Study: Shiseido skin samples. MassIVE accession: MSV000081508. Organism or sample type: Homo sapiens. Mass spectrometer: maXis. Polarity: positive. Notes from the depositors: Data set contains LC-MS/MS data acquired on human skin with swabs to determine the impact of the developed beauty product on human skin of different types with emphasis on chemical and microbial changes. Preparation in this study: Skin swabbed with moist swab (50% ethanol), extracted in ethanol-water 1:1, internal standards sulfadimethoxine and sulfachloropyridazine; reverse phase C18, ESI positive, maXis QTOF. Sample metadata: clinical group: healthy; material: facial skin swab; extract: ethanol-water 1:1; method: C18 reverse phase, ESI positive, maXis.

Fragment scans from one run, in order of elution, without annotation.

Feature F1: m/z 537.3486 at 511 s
107.0696,0.22 189.0401,0.18 227.1792,0.18 227.2004,0.41 239.1419,0.16 262.8494,0.23 282.2820,0.38 305.9173,0.17 316.2711,0.15 422.7954,0.16 490.7850,0.15 535.3328,0.17 535.4619,0.43 537.3467,1.00

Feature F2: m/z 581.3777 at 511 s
131.0759,0.16 162.8997,0.11 167.0591,0.10 227.1965,0.34 241.1143,0.16 312.2473,0.19 390.8567,0.18 418.9938,0.10 424.7257,0.12 570.3884,0.11 578.4442,0.11 579.3786,0.15 579.4775,0.15 581.3817,1.00

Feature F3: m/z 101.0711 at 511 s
101.0701,1.00

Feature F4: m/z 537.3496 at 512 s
83.0844,0.07 149.1306,0.06 227.2041,0.16 228.2032,0.05 282.2714,0.05 299.3117,0.06 324.8081,0.06 331.2067,0.05 361.1828,0.05 371.2806,0.05 469.3046,0.06 534.3450,0.05 535.5161,0.05 537.3520,1.00

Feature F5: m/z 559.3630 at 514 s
157.0847,0.23 191.8955,0.16 227.1976,0.36 247.1227,0.20 303.1645,0.13 334.7567,0.22 346.2842,0.22 392.9999,0.15 445.0070,0.16 478.7786,0.16 538.7751,0.19 540.5143,0.16 557.4312,0.43 559.3637,1.00

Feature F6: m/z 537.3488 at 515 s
80.9463,0.12 191.8987,0.17 214.9921,0.13 227.2052,0.21 231.1756,0.19 242.8547,0.15 254.2079,0.14 283.2857,0.18 371.1660,0.12 384.8310,0.13 401.8357,0.13 467.3351,0.18 512.2923,0.15 537.3459,1.00

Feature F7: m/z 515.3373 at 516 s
183.0712,0.16 220.0966,0.26 227.1906,0.35 252.8805,0.27 267.0360,0.24 341.8829,0.26 344.2381,0.07 360.8452,0.26 362.8207,0.12 469.3007,0.12 491.0183,0.08 515.3298,1.00

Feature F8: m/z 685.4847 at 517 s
81.0342,0.02 310.2757,0.02 313.2311,0.02 330.1990,0.01 339.3229,0.01 475.7702,0.01 485.3047,0.02 582.8588,0.02 665.7473,0.01 678.2430,0.02 682.8132,0.02 683.1215,0.02 683.4327,0.01 685.4868,1.00

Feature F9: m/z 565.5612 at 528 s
171.0328,0.15 240.9383,0.22 281.2963,0.47 282.2791,0.49 282.3159,0.10 299.2940,0.16 306.1743,0.15 310.3111,0.83 311.3173,0.12 327.3363,0.51 328.3457,0.16 461.2628,0.14 467.3103,0.28 565.5583,1.00

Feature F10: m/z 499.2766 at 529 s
137.1347,0.11 162.9146,0.11 175.0370,0.09 226.9469,0.08 284.8173,0.07 301.8829,0.08 306.1597,0.10 312.9704,0.09 324.8623,0.13 340.8525,0.08 456.7301,0.07 496.5804,0.07 497.3799,0.07 499.2768,1.00

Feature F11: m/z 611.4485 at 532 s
184.8842,0.05 266.0161,0.05 340.8782,0.06 355.2518,0.07 378.3171,0.09 415.0499,0.05 478.7758,0.06 520.7523,0.06 546.8804,0.07 558.3026,0.08 559.6351,0.10 594.7887,0.09 609.4658,0.07 611.4472,1.00

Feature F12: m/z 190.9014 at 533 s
123.0613,0.79 149.9326,1.00 167.9580,0.74
